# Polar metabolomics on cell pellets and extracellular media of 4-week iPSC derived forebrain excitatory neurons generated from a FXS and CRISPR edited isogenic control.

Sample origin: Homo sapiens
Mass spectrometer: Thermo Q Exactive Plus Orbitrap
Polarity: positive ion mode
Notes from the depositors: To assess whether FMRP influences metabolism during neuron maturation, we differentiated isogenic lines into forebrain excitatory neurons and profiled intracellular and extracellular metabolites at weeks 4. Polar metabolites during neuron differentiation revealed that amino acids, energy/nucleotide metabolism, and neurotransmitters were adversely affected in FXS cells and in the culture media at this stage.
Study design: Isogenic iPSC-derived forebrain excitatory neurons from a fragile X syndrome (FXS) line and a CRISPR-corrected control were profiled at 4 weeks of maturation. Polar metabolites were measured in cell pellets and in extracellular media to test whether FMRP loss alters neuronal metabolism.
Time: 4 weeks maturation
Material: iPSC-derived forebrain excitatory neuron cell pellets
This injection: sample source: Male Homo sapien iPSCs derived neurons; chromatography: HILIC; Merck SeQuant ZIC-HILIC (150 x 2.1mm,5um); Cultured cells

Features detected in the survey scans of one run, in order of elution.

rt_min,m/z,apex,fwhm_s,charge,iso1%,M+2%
9.46,146.980,4.9e5,114,-,-,-
9.46,438.842,4.4e5,24,-,-,-
9.46,335.074,3.7e5,14,-,-,-
9.46,357.934,2.1e5,33,-,-,-
9.46,116.011,6.7e4,10,-,-,-
9.46,353.920,5.7e4,19,-,-,-
9.46,212.032,5.1e4,7,-,-,-
9.46,164.128,4.6e4,30,-,-,-
9.46,127.062,4.5e4,9,-,-,-
9.48,338.076,3.9e5,11,-,-,-
9.48,578.775,6.3e4,16,-,-,-
9.48,284.961,5.6e4,30,-,-,-
9.48,259.957,5.6e4,16,-,-,-
9.48,233.059,5.3e4,13,-,-,-
9.48,192.102,5.0e4,7,-,-,-
9.51,276.155,4.7e5,14,1,17,-
9.51,131.082,1.8e5,19,-,-,-
9.51,396.861,1.2e5,26,-,-,-
9.51,198.097,1.1e5,10,-,-,-
9.51,290.146,6.7e4,14,-,-,-
9.51,205.004,5.0e4,27,-,-,-
9.53,74.061,1.1e6,33,-,-,-
9.53,106.051,4.3e5,6,-,-,-
9.53,414.884,1.9e5,29,-,-,-
9.53,121.069,9.0e4,39,-,-,-
9.53,209.059,8.0e4,23,-,-,-
9.53,182.081,7.7e4,75,-,-,-
9.53,183.113,6.0e4,39,-,-,-
9.53,182.118,5.6e4,21,-,-,-
9.55,87.092,7.8e5,9,-,-,-
9.55,96.081,7.7e5,20,-,-,-
9.55,309.095,3.5e5,37,-,-,-
9.55,460.824,1.3e5,19,-,-,-
9.55,267.064,1.0e5,13,-,-,-
9.55,212.087,7.0e4,17,-,-,-
9.55,105.074,6.3e4,13,-,-,-
9.55,322.016,6.2e4,13,-,-,-
9.55,220.118,6.1e4,39,-,-,-
9.55,237.164,6.0e4,43,-,-,-
9.55,313.176,6.0e4,20,-,-,-
